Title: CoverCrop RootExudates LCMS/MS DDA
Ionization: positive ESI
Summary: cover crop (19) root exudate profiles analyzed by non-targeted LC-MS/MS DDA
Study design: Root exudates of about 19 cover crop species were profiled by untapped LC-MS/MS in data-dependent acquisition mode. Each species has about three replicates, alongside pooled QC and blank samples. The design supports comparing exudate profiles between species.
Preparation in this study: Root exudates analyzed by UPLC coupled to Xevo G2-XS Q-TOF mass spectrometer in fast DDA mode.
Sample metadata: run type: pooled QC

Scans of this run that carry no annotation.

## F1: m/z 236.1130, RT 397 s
    206.090; 49
    206.101; 49
    220.115; 229
    221.122; 999
    222.125; 96

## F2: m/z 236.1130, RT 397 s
    206.098; 61
    220.115; 154
    221.121; 999
    222.127; 116

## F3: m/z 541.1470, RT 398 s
    149.026; 107
    171.006; 54
    207.067; 371
    229.049; 999
    230.049; 83
    237.079; 61
    263.025; 73
    265.103; 93
    289.105; 59
    335.107; 68
    421.105; 282
    421.119; 124
    431.215; 49
    483.124; 49

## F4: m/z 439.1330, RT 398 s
    149.025; 685
    157.051; 94
    189.054; 111
    207.067; 999
    247.097; 67
    256.231; 46
    265.108; 716
    266.113; 88
    277.064; 82
    335.115; 54
    421.148; 47

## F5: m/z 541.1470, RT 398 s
    86.065; 60
    137.102; 55
    149.023; 181
    150.031; 65
    161.006; 62
    179.077; 99
    184.177; 49
    207.065; 320
    207.080; 61
    210.149; 98
    220.184; 72
    229.047; 999
    230.056; 76
    231.065; 54
    244.160; 49
    251.944; 58
    265.106; 91
    280.183; 56
    287.163; 50
    289.127; 60
    295.940; 121
    307.206; 49
    327.134; 67
    331.124; 49
    352.153; 49
    363.076; 69
    375.150; 66
    397.327; 73
    421.106; 323
    421.122; 203
    442.291; 52
    459.252; 83
    482.779; 70
    483.133; 68
    504.940; 93
    524.082; 85

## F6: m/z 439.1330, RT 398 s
    149.024; 714
    157.057; 48
    189.055; 113
    207.065; 999
    208.070; 52
    208.078; 41
    247.098; 51
    265.107; 672
    266.115; 50
    277.067; 52
    277.077; 44

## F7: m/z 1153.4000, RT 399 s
    791.232; 999
    792.237; 359

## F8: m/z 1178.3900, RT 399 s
    81.064; 60
    401.106; 110
    407.105; 160
    423.087; 271
    620.072; 57
    649.983; 71
    734.081; 168
    735.066; 63
    773.175; 64
    787.226; 74
    788.248; 81
    791.228; 75
    798.713; 69
    799.222; 999
    799.688; 68
    799.726; 502
    800.219; 741
    800.717; 184
    801.196; 193
    803.192; 285
    804.203; 127
    805.197; 119
    817.284; 61
    869.317; 60
    975.305; 61
    988.275; 374
    988.775; 902
    989.252; 251
    989.281; 921
    989.732; 91
    989.768; 521
    990.276; 173
    1169.337; 64
    1175.359; 474
    1175.421; 105
    1176.367; 265

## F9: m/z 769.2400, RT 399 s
    407.110; 999
    408.112; 64
    605.086; 74
    687.160; 139
    688.164; 68
    769.243; 215

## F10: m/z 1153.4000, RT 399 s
    791.232; 999
    792.236; 313

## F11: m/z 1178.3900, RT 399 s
    407.110; 256
    407.127; 104
    408.123; 58
    423.088; 278
    424.076; 68
    734.079; 131
    736.093; 56
    737.730; 79
    791.246; 89
    793.233; 78
    799.220; 923
    799.720; 672
    800.186; 75
    800.222; 522
    800.710; 166
    800.745; 281
    801.202; 116
    803.184; 517
    803.220; 79
    804.194; 68
    805.177; 174
    948.464; 140
    988.270; 177
    988.298; 82
    988.779; 492
    989.278; 999
    989.761; 430
    990.268; 150
    990.783; 69
    997.201; 61
    997.515; 79
    1169.314; 71
    1170.338; 89
    1175.333; 115
    1175.377; 186
    1176.370; 144

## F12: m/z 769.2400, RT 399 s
    407.110; 999
    408.117; 114
    687.160; 108
    688.165; 76
    769.241; 251

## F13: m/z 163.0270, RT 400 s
    91.054; 65
    115.055; 70
    119.087; 235
    147.027; 999
    148.033; 720

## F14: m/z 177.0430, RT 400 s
    128.062; 78
    129.069; 97
    147.027; 544
    161.042; 999
    162.049; 956

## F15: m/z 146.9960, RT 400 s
    68.980; 115
    77.037; 101
    77.043; 94
    89.040; 46
    97.013; 41
    102.048; 141
    103.055; 999
    104.060; 61
    115.055; 584
    116.059; 44
    121.011; 755

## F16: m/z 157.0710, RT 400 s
    115.055; 212
    128.062; 53
    141.070; 999
    142.077; 463

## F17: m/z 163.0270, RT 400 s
    91.055; 73
    115.054; 72
    119.086; 230
    128.062; 51
    147.027; 999
    148.034; 767
    149.039; 41

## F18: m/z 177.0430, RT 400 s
    128.063; 77
    129.069; 80
    147.026; 505
    161.042; 999
    162.049; 910
    163.051; 54

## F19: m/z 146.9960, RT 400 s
    68.976; 55
    68.983; 92
    77.039; 207
    78.048; 48
    91.055; 42
    97.012; 47
    102.043; 48
    102.050; 62
    103.055; 999
    104.056; 53
    115.055; 707
    121.011; 893

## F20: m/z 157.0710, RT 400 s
    115.054; 182
    115.060; 79
    128.064; 44
    141.071; 999
    142.077; 497

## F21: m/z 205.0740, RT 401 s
    129.070; 49
    141.072; 46
    142.078; 193
    147.028; 170
    148.034; 270
    157.102; 891
    158.106; 94
    161.043; 707
    162.050; 999
    163.057; 307
    172.124; 128
    175.058; 574
    176.066; 547
    177.073; 421

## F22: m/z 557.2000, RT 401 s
    195.063; 175
    213.074; 91
    281.101; 980
    282.104; 65
    299.110; 535
    367.135; 999
    368.140; 107
    385.148; 733
    386.155; 78
    453.174; 566
    454.177; 64
    471.184; 503
    472.187; 81

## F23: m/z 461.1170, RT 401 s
    149.024; 174
    179.032; 60
    207.068; 376
    220.191; 80
    229.046; 52
    247.097; 42
    256.156; 61
    265.107; 999
    266.110; 164
    283.259; 46
    288.160; 59
    389.250; 150
    390.253; 46
    403.097; 115

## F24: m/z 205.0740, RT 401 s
    129.073; 57
    141.071; 46
    142.078; 196
    143.083; 43
    147.028; 180
    148.034; 269
    157.102; 902
    158.105; 85
    161.042; 621
    162.050; 999
    163.057; 232
    172.125; 144
    175.057; 471
    176.065; 579
    177.073; 360

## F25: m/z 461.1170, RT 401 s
    97.069; 45
    112.119; 55
    137.071; 84
    149.017; 114
    149.026; 224
    189.054; 42
    197.046; 68
    207.067; 507
    229.048; 102
    232.145; 54
    233.088; 99
    237.079; 44
    248.133; 42
    256.151; 42
    265.107; 999
    265.119; 345
    266.109; 82
    295.116; 45
    304.964; 58
    313.169; 172
    317.146; 49
    323.151; 48
    352.246; 79
    358.144; 90
    361.186; 44
    379.166; 46
    389.242; 83
    389.259; 244
    390.262; 50
    401.218; 59
    403.104; 132

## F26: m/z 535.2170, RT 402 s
    69.033; 222
    69.039; 129
    87.044; 103
    149.022; 59
    155.071; 999
    156.071; 69
    156.087; 44
    173.084; 269
    191.092; 58
    207.064; 89
    241.106; 59
    242.107; 66
    259.116; 78
    265.107; 49

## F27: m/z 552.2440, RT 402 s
    69.035; 151
    114.090; 86
    155.070; 999
    173.080; 195
    191.089; 77
    241.105; 167
    259.119; 179
    259.128; 80
    277.130; 99
    288.099; 43
    343.173; 62
    348.952; 44

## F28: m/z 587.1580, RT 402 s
    149.026; 528
    157.052; 253
    175.058; 46
    175.067; 85
    189.051; 71
    207.066; 999
    208.060; 45
    208.072; 104
    247.097; 210
    265.107; 116
    277.070; 95
    277.085; 42
    355.090; 60
    363.109; 102
    381.133; 67
    413.129; 108
    421.156; 41
    493.877; 45
    534.089; 44

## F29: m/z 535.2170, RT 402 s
    69.035; 365
    87.044; 159
    112.113; 54
    114.090; 67
    133.072; 59
    149.021; 76
    155.071; 999
    155.079; 302
    156.074; 119
    173.076; 137
    173.083; 307
    174.094; 53
    189.060; 72
    207.058; 110
    207.070; 82
    210.157; 72
    219.106; 52
    237.086; 57
    241.113; 211
    241.121; 65
    259.108; 88
    259.118; 166
    269.144; 54
    282.244; 62
    311.078; 80
    379.288; 52
    395.254; 124
    405.236; 68
    436.225; 58
    452.346; 63
    474.252; 78
    517.238; 69
    517.305; 53
    518.284; 63
    518.316; 64
    531.913; 52

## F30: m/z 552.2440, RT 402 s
    69.033; 291
    69.036; 102
    87.042; 57
    112.118; 56
    135.086; 90
    149.019; 98
    155.070; 999
    155.078; 211
    156.073; 120
    173.076; 82
    173.085; 141
    183.071; 55
    191.086; 65
    191.097; 56
    207.066; 314
    213.086; 77
    234.155; 81
    241.102; 93
    256.172; 60
    259.114; 159
    259.128; 214
    260.175; 69
    265.119; 134
    270.103; 60
    279.213; 55
    314.186; 125
    318.757; 130
    388.177; 70
    397.101; 60
    439.229; 59
    499.222; 96
    506.216; 80
    508.166; 57
    520.333; 66
    534.260; 59
    535.185; 120

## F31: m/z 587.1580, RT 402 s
    149.025; 403
    157.049; 228
    189.047; 46
    189.060; 95
    207.065; 999
    208.069; 182
    247.095; 331
    247.109; 59
    265.111; 121
    277.064; 45
    277.077; 60
    355.079; 101
    363.106; 46
    381.110; 101
    413.121; 54
    439.164; 61

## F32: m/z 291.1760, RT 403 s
    70.032; 46
    91.056; 60
    110.021; 55
    110.028; 58
    127.051; 999
    128.056; 41
    134.103; 41
    136.117; 43
    152.105; 179
    152.113; 62
    164.108; 509
    165.110; 61
    192.108; 84
    209.129; 743
    210.128; 48

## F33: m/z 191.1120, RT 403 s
    66.021; 82
    68.981; 60
    77.040; 105
    79.055; 105
    91.056; 703
    93.071; 95
    103.059; 85
    105.071; 999
    115.050; 102
    115.058; 96
    117.059; 121
    117.069; 154
    117.082; 165
    119.084; 526
    123.082; 408
    128.067; 138
    129.065; 72
    130.078; 73
    130.084; 149
    131.082; 175
    133.098; 107
    133.108; 118
    135.083; 186
    135.119; 106
    142.077; 108
    143.084; 110
    145.061; 82
    147.074; 100
    147.083; 386
    147.090; 109
    151.054; 366
    161.103; 94
    165.072; 97
    175.121; 63
    189.072; 63
    189.080; 64

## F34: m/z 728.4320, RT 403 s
    87.042; 137
    89.061; 587
    121.065; 616
    121.073; 210
    131.068; 93
    132.081; 101
    133.086; 999
    134.086; 191
    147.080; 162
    165.093; 804
    175.097; 176
    175.105; 191
    177.115; 143
    207.055; 101
    209.116; 301
    209.128; 111
    219.126; 124
    221.150; 116
    265.120; 132
    279.166; 105
    297.173; 103
    301.107; 99
    325.130; 90
    397.242; 107
    400.124; 103
    401.093; 128
    407.108; 152
    416.167; 93
    512.298; 166
    534.240; 128
    546.188; 126
    703.153; 109
    710.399; 103
    711.412; 97
    711.433; 90
    722.767; 93

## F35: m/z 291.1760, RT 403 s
    82.028; 84
    82.035; 43
    83.088; 103
    103.054; 55
    105.033; 68
    110.026; 151
    127.050; 999
    128.053; 96
    129.072; 45
    146.095; 40
    152.105; 158
    152.117; 60
    164.100; 156
    164.107; 327
    164.114; 220
    165.077; 47
    166.128; 50
    192.099; 161
    209.130; 823
    210.133; 199

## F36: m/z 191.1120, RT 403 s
    79.054; 96
    91.053; 380
    91.059; 153
    93.073; 131
    95.092; 141
    103.053; 339
    103.059; 179
    105.063; 158
    105.071; 999
    106.080; 214
    107.083; 119
    115.055; 175
    117.069; 300
    118.085; 103
    119.086; 659
    120.091; 238
    121.068; 105
    122.078; 87
    123.082; 289
    129.069; 133
    131.086; 147
    133.105; 350
    134.107; 89
    145.066; 127
    146.084; 87
    147.026; 95
    147.079; 224
    147.086; 226
    149.100; 89
    150.042; 113
    150.095; 150
    151.055; 410
    157.119; 105
    163.055; 121
    165.073; 297
    189.075; 208

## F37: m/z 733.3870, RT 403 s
    99.045; 7
    100.111; 6
    133.089; 14
    149.019; 7
    177.118; 7
    185.091; 7
    189.061; 8
    207.067; 12
    265.117; 11
    269.175; 5
    341.216; 12
    406.225; 16
    407.114; 16
    412.041; 12
    459.242; 5
    460.258; 5
    506.102; 9
    550.200; 5
    552.865; 8
    561.318; 7
    566.267; 6
    569.129; 9
    613.366; 9
    640.379; 7
    642.354; 6
    651.215; 7
    652.364; 10
    689.148; 7
    690.329; 6
    715.345; 6
    717.425; 18
    717.453; 11
    725.313; 5
    733.397; 999

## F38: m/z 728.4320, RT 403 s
    89.061; 393
    117.070; 206
    118.080; 177
    121.069; 999
    133.086; 441
    147.078; 240
    149.028; 245
    149.091; 206
    165.093; 714
    177.107; 478
    177.117; 312
    207.075; 235
    209.112; 186
    221.144; 191
    235.122; 182
    290.227; 373
    345.274; 191
    385.143; 206
    407.096; 179
    407.112; 380
    408.117; 201
    425.299; 289
    448.276; 289
    462.142; 304
    470.321; 245
    490.198; 211
    496.284; 206
    528.143; 167
    593.917; 182
    636.992; 285
    654.747; 221
    711.140; 201
    712.407; 216
    712.431; 211
    712.471; 235
    724.488; 294

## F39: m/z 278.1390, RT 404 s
    150.091; 999
    178.087; 81
    201.047; 419
    232.170; 128
    260.164; 105

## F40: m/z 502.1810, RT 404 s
    229.047; 64
    297.933; 41
    305.097; 95
    331.115; 784
    332.131; 69
    403.101; 999
    404.103; 148
